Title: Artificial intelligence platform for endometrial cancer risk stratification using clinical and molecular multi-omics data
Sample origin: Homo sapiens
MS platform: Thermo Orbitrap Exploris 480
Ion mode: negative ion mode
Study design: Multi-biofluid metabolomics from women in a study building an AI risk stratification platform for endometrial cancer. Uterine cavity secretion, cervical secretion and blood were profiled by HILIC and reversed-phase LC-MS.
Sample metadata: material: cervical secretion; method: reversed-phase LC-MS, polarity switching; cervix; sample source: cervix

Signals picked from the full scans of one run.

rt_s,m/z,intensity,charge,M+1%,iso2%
510,421.329,1.4e6,-,-,-
510,776.504,5.5e5,-,-,-
510,246.075,5.1e5,-,-,-
510,616.362,4.1e5,-,-,-
510,133.014,3.2e5,-,-,-
510,117.056,2.8e5,-,-,-
510,162.914,2.7e5,-,-,-
510,636.349,2.1e6,1,29,-
510,117.929,1.2e6,-,-,-
510,1052.651,7.6e5,-,-,-
510,307.158,6.1e5,-,-,-
510,686.495,6.0e5,-,-,-
510,654.307,5.5e5,-,-,-
510,610.407,4.6e5,-,-,-
510,786.529,4.1e5,-,-,-
510,435.252,3.6e5,-,-,-
510,200.940,2.9e5,-,-,-
510,257.239,2.8e5,-,-,-
510,112.052,2.7e5,-,-,-
510,188.885,2.6e5,-,-,-
511,495.272,1.1e6,-,-,-
511,594.341,1.0e6,-,-,-
511,460.283,9.9e5,-,-,-
511,224.069,7.9e5,-,-,-
511,248.080,6.0e5,-,-,-
511,297.186,5.9e5,-,-,-
511,409.236,5.5e5,-,-,-
511,622.333,5.1e5,-,-,-
511,224.563,4.8e5,-,-,-
511,192.883,4.2e5,-,-,-
511,664.381,3.7e5,-,-,-
511,206.942,3.6e5,-,-,-
512,321.243,1.3e6,-,-,-
512,243.196,1.0e6,-,-,-
512,139.113,8.1e5,-,-,-
512,476.278,6.1e5,-,-,-
512,612.260,6.1e5,-,-,-
512,183.103,5.9e5,-,-,-
512,191.884,3.8e5,-,-,-
512,435.311,3.4e5,-,-,-
513,383.328,1.0e6,-,-,-
513,211.134,2.6e5,-,-,-
513,866.590,2.0e6,-,-,-
513,543.296,7.6e5,1,54,-
513,324.218,5.1e5,-,-,-
513,684.479,4.8e5,-,-,-
514,760.479,2.0e6,1,43,-
514,176.859,7.7e5,-,-,-
514,339.290,4.3e5,-,-,-
514,435.103,3.7e5,-,-,-
514,255.631,3.4e5,-,-,-
514,323.107,3.2e5,-,-,-
514,89.024,2.7e6,-,-,-
514,347.151,1.8e6,-,-,-
514,165.041,1.6e6,-,-,-
514,553.285,1.1e6,-,-,-
514,224.027,1.1e6,-,-,-
514,100.040,7.2e5,-,-,-
514,333.135,6.7e5,-,-,-
514,319.228,3.9e5,-,-,-
514,240.051,3.8e5,-,-,-
515,786.494,1.8e6,1,62,-
515,444.191,1.6e6,-,-,-
515,417.172,1.1e6,-,-,-
515,275.201,1.1e6,-,-,-
515,225.025,1.0e6,-,-,-
515,365.073,7.9e5,-,-,-
515,792.484,5.4e5,-,-,-
515,876.611,5.2e5,1,78,-
515,267.134,5.2e5,-,-,-
515,793.559,4.1e5,-,-,-
515,79.958,3.8e5,-,-,-
515,177.059,3.3e5,-,-,-
515,185.118,3.0e5,-,-,-
516,566.346,2.2e6,1,40,-
516,818.501,1.4e6,1,71,-
516,284.223,1.4e6,-,-,-
516,585.289,1.0e6,-,-,-
516,379.156,9.6e5,-,-,-
516,662.365,6.0e5,-,-,-
516,827.562,4.5e5,-,-,-
516,397.078,4.5e5,-,-,-
516,816.532,4.4e5,-,-,-
516,72.009,2.8e5,-,-,-
517,269.212,2.8e6,1,15,-
517,556.302,2.4e6,-,-,-
517,183.012,1.8e6,-,-,-
517,271.228,1.4e6,-,-,-
517,512.370,9.1e5,-,-,-
517,537.256,6.7e5,-,-,-
517,203.878,4.4e5,-,-,-
517,214.846,4.3e5,-,-,-
517,509.395,4.1e5,-,-,-
517,617.295,3.9e5,-,-,-
517,464.346,3.9e5,-,-,-
517,255.224,3.7e5,-,-,-
517,132.900,3.5e5,-,-,-
517,74.289,3.3e5,-,-,-
517,382.130,2.5e6,1,21,-
517,528.309,1.9e6,1,20,-
517,241.181,7.2e5,-,-,-
517,350.292,7.1e5,-,-,-
517,208.849,6.4e5,-,-,-
517,869.564,3.9e5,-,-,-
518,411.290,9.8e5,-,-,-
518,741.527,3.2e5,-,-,-
518,467.108,3.1e5,-,-,-
518,355.111,3.0e5,-,-,-
518,650.403,9.6e5,-,-,-
518,634.408,6.3e5,-,-,-
518,389.270,6.0e5,-,-,-
518,263.628,5.5e5,-,-,-
518,479.337,4.7e5,-,-,-
518,634.372,4.4e5,-,-,-
518,351.184,3.5e5,-,-,-
518,704.413,3.1e5,-,-,-
518,196.885,2.7e5,-,-,-
518,200.940,2.7e5,-,-,-
519,117.929,1.0e6,-,-,-
519,867.594,9.8e5,-,-,-
519,219.175,7.2e5,-,-,-
519,735.456,5.2e5,-,-,-
519,319.264,4.7e5,-,-,-
519,774.543,3.7e5,-,-,-
520,591.266,7.0e5,-,-,-
520,588.292,4.2e5,-,-,-
520,592.326,3.9e5,-,-,-
520,429.285,2.8e5,-,-,-
520,825.632,2.6e5,-,-,-
520,563.271,1.2e6,1,27,-
520,606.377,9.1e5,1,46,-
520,263.202,9.0e5,-,-,-
520,282.252,9.0e5,-,-,-
520,350.306,5.6e5,1,35,-
520,560.296,5.6e5,-,-,-
520,578.219,4.1e5,-,-,-
520,342.044,2.9e5,-,-,-
520,592.361,2.6e5,-,-,-
521,532.340,8.0e5,-,-,-
521,412.343,6.5e5,-,-,-
521,461.327,6.0e5,1,25,-
521,537.416,5.7e5,-,-,-
521,410.327,5.0e5,-,-,-
521,668.510,3.9e5,1,42,-
521,681.296,3.7e5,-,-,-
521,852.573,3.2e5,-,-,-
521,648.388,2.7e5,-,-,-
522,467.214,5.2e5,-,-,-
522,844.552,4.7e5,-,-,-
522,818.542,4.2e5,-,-,-
522,313.148,3.2e5,-,-,-
522,924.593,3.1e5,-,-,-
522,790.561,2.9e6,1,47,-
522,541.325,5.1e5,-,-,-
522,126.996,2.9e5,-,-,-
523,538.351,2.3e6,1,28,-
523,118.927,3.6e5,-,-,-
523,407.280,3.5e5,-,-,-
523,524.336,3.3e5,-,-,-
523,847.572,3.1e5,-,-,-
523,690.507,2.8e5,-,-,-
524,413.306,5.8e5,-,-,-
524,279.180,3.8e5,-,-,-
524,769.557,2.0e6,-,-,-
524,305.197,1.8e6,1,19,-
524,716.523,1.6e6,1,47,17
524,117.929,1.3e6,-,-,-
524,278.188,1.1e6,-,-,-
524,204.879,7.1e5,-,-,-
524,321.243,5.8e5,-,-,-
524,287.223,5.6e5,-,-,-
524,776.549,5.3e5,-,-,-
524,206.879,5.0e5,-,-,-
524,403.264,4.5e5,-,-,-
524,353.342,4.1e5,-,-,-
524,487.342,3.6e5,-,-,-
524,457.354,3.4e5,-,-,-
524,751.432,2.8e5,-,-,-
524,246.824,2.7e5,-,-,-
524,481.298,2.6e5,-,-,-
525,136.892,2.7e6,-,-,-
525,540.367,2.1e6,1,30,-
525,212.850,1.4e6,-,-,-
525,278.249,1.2e6,-,-,-
525,200.859,1.1e6,-,-,-
525,210.849,9.9e5,-,-,-
525,178.859,9.5e5,-,-,-
525,483.369,9.1e5,-,-,-
525,209.850,8.8e5,-,-,-
525,829.579,7.7e5,1,36,-
525,135.895,6.9e5,-,-,-
525,182.862,6.3e5,-,-,-
525,182.856,5.7e5,-,-,-
525,179.860,5.6e5,-,-,-
525,377.269,5.0e5,-,-,-
525,162.914,4.3e5,-,-,-
525,338.270,3.5e5,-,-,-
525,543.342,3.5e5,-,-,-
525,694.429,3.4e5,-,-,-
525,201.859,3.4e5,-,-,-
525,238.869,3.3e5,-,-,-
526,466.330,2.9e6,1,33,-
526,766.539,2.2e6,-,-,-
526,180.860,1.4e6,-,-,-
526,494.325,1.2e6,-,-,-
526,504.309,9.7e5,1,26,-
526,177.860,9.3e5,-,-,-
526,764.544,5.8e5,-,-,-
526,481.353,5.5e5,-,-,-
526,239.868,5.5e5,-,-,-
526,353.270,5.4e5,-,-,-
526,690.435,4.8e5,-,-,-
526,592.469,4.5e5,-,-,-
526,98.939,2.2e6,-,-,-
526,568.362,1.2e6,1,30,-
526,341.270,6.7e5,-,-,-
526,851.600,4.7e5,-,-,-
526,93.622,3.8e5,-,-,-
526,233.870,3.7e5,-,-,-
526,490.330,3.5e5,-,-,-
526,162.889,2.6e5,-,-,-
526,85.029,2.5e5,-,-,-
527,568.268,2.4e6,1,41,13
527,643.288,1.2e6,-,-,-
527,770.561,6.7e5,-,-,-
527,481.236,4.5e5,-,-,-
527,188.885,3.5e5,-,-,-
527,159.885,3.0e5,-,-,-
527,292.228,3.0e5,-,-,-
528,844.598,1.8e6,-,-,-
528,465.358,1.8e6,1,26,-
528,257.212,1.4e6,-,-,-
528,187.098,6.7e5,-,-,-
528,334.206,5.9e5,-,-,-
528,435.311,5.8e5,-,-,-
528,280.236,4.7e5,-,-,-
528,533.384,2.8e5,-,-,-
528,323.169,2.9e6,-,-,-
528,492.346,2.6e6,1,26,-
528,566.382,1.6e6,1,36,-
528,517.390,1.6e6,1,40,-
528,394.152,1.5e6,-,-,-
528,767.543,1.2e6,-,-,-
528,606.485,1.1e6,-,-,-
528,1066.735,7.1e5,1,90,-
528,310.239,3.6e5,-,-,-
528,437.327,3.6e5,-,-,-
528,379.358,2.6e5,-,-,-
529,259.218,1.1e6,-,-,-
529,521.261,8.2e5,-,-,-
529,239.085,7.5e5,-,-,-
529,536.208,7.4e5,-,-,-
529,321.174,3.9e5,-,-,-
530,271.228,2.8e6,1,14,-
530,314.216,7.6e5,-,-,-
530,365.164,4.5e5,-,-,-
530,325.275,4.0e5,-,-,-
530,898.578,7.1e5,1,59,-
530,324.172,5.9e5,-,-,-
530,192.883,4.3e5,-,-,-
530,283.254,2.9e5,-,-,-
531,279.163,1.9e6,1,25,-
531,708.446,1.1e6,-,-,-
531,240.197,1.1e6,-,-,-
531,1094.744,1.0e6,1,63,-
531,355.162,9.3e5,-,-,-
531,407.266,6.6e5,-,-,-
531,379.156,5.3e5,-,-,-
531,266.018,4.0e5,-,-,-
532,396.146,2.5e6,1,22,-
532,555.272,1.7e6,-,-,-
532,620.500,1.3e6,-,-,-
532,406.263,1.3e6,-,-,-
532,645.326,8.9e5,1,42,-
532,483.368,8.5e5,-,-,-
532,742.495,4.6e5,-,-,-
532,198.150,3.0e5,-,-,-
532,744.545,2.0e6,-,-,-
532,457.236,1.7e6,-,-,-
532,101.061,1.6e6,-,-,-
532,171.103,1.6e6,-,-,-
532,393.171,1.6e6,1,20,-
532,617.357,1.3e6,-,-,-
532,500.370,1.3e6,-,-,-
532,77.793,8.6e5,-,-,-
532,411.094,8.5e5,-,-,-
532,819.587,7.8e5,-,-,-
532,417.301,6.9e5,-,-,-
532,488.370,6.5e5,-,-,-
532,359.221,6.2e5,-,-,-
532,315.254,5.9e5,-,-,-
532,795.531,5.7e5,-,-,-
532,757.502,4.3e5,-,-,-
533,102.932,1.6e6,-,-,-
533,573.331,1.6e6,-,-,-
533,1110.760,8.0e5,-,-,-
533,497.396,7.5e5,-,-,-
533,491.374,6.8e5,-,-,-
533,818.539,5.1e5,-,-,-
533,664.064,5.0e5,-,-,-
533,1092.735,4.8e5,-,-,-
533,115.040,4.1e5,-,-,-
534,438.177,6.5e5,-,-,-
534,392.289,5.2e5,-,-,-
534,237.868,4.5e5,-,-,-
534,220.147,4.4e5,-,-,-
534,196.885,4.3e5,-,-,-
534,82.617,4.2e5,-,-,-
534,91.062,3.4e5,-,-,-
534,508.341,2.7e6,-,-,-
534,464.314,8.3e5,-,-,-
534,88.988,3.9e5,-,-,-
534,118.992,3.3e5,-,-,-
534,293.212,3.1e5,-,-,-
535,255.197,1.1e6,-,-,-
535,130.929,4.0e5,-,-,-
536,117.929,1.3e6,-,-,-
536,793.533,1.2e6,1,69,-
536,90.843,7.4e5,-,-,-
536,311.205,7.2e5,-,-,-
536,242.220,5.2e5,-,-,-
536,449.327,4.8e5,-,-,-
536,203.878,3.9e5,-,-,-
536,511.412,2.6e6,1,31,-
536,280.264,1.2e6,-,-,-
536,299.259,1.2e6,-,-,-
536,321.220,1.1e6,-,-,-
536,170.119,1.1e6,-,-,-
536,487.367,6.6e5,-,-,-
537,345.222,6.5e5,-,-,-
537,829.576,2.7e5,-,-,-
538,520.268,2.7e6,1,25,-
538,803.563,1.9e6,-,-,-
538,488.314,1.8e6,-,-,-
538,636.387,1.4e6,1,32,-
538,792.528,1.4e6,-,-,-
538,318.211,1.1e6,-,-,-
538,556.268,8.7e5,-,-,-
538,403.264,8.7e5,-,-,-
538,481.236,5.4e5,-,-,-
538,570.283,4.9e5,-,-,-
538,509.384,4.3e5,-,-,-
538,239.060,2.5e6,-,-,-
538,90.732,1.5e6,-,-,-
538,265.217,1.4e6,-,-,-
538,489.358,1.2e6,1,40,-
538,313.238,1.2e6,-,-,-
538,224.027,9.1e5,-,-,-
538,431.317,8.9e5,-,-,-
538,225.025,8.1e5,-,-,-
538,82.505,6.9e5,-,-,-
538,355.285,5.2e5,-,-,-
538,320.062,4.4e5,-,-,-
538,180.034,2.6e5,-,-,-
539,528.273,1.1e6,-,-,-
539,850.596,9.8e5,-,-,-
539,393.301,9.0e5,-,-,-
539,531.273,7.8e5,-,-,-
539,683.521,4.9e5,-,-,-
540,117.929,1.5e6,-,-,-
540,558.333,1.4e6,-,-,-
540,834.530,6.5e5,-,-,-
540,560.330,5.7e5,-,-,-
540,224.563,4.5e5,-,-,-
540,445.368,3.8e5,-,-,-
540,206.942,3.1e5,-,-,-
540,686.496,1.8e6,-,-,-
540,273.234,1.8e6,-,-,-
540,379.180,9.6e5,-,-,-
540,467.214,8.5e5,-,-,-
540,740.523,7.5e5,-,-,-
540,410.237,6.6e5,-,-,-
540,84.028,5.2e5,-,-,-
540,848.546,4.7e5,-,-,-
540,283.254,4.2e5,-,-,-
540,197.028,4.0e5,-,-,-
540,536.404,4.0e5,-,-,-
540,339.326,3.6e5,-,-,-
540,122.033,3.1e5,-,-,-
541,309.205,2.7e6,1,23,-
541,391.285,1.9e6,-,-,-
541,295.189,8.9e5,-,-,-
541,491.316,8.6e5,-,-,-
541,477.393,7.7e5,-,-,-
541,384.275,6.1e5,-,-,-
541,140.010,5.3e5,-,-,-
542,327.254,1.7e6,-,-,-
542,407.259,1.4e6,-,-,-
542,379.050,1.3e6,-,-,-
542,269.249,7.9e5,-,-,-
542,459.327,7.6e5,-,-,-
542,252.364,7.4e5,-,-,-
542,236.869,5.0e5,-,-,-
542,100.926,5.0e5,-,-,-
542,493.389,4.2e5,-,-,-
542,473.306,3.9e5,-,-,-
542,285.271,3.3e5,-,-,-
542,363.185,2.9e6,-,-,-
542,291.233,1.4e6,-,-,-
542,386.237,1.3e6,-,-,-
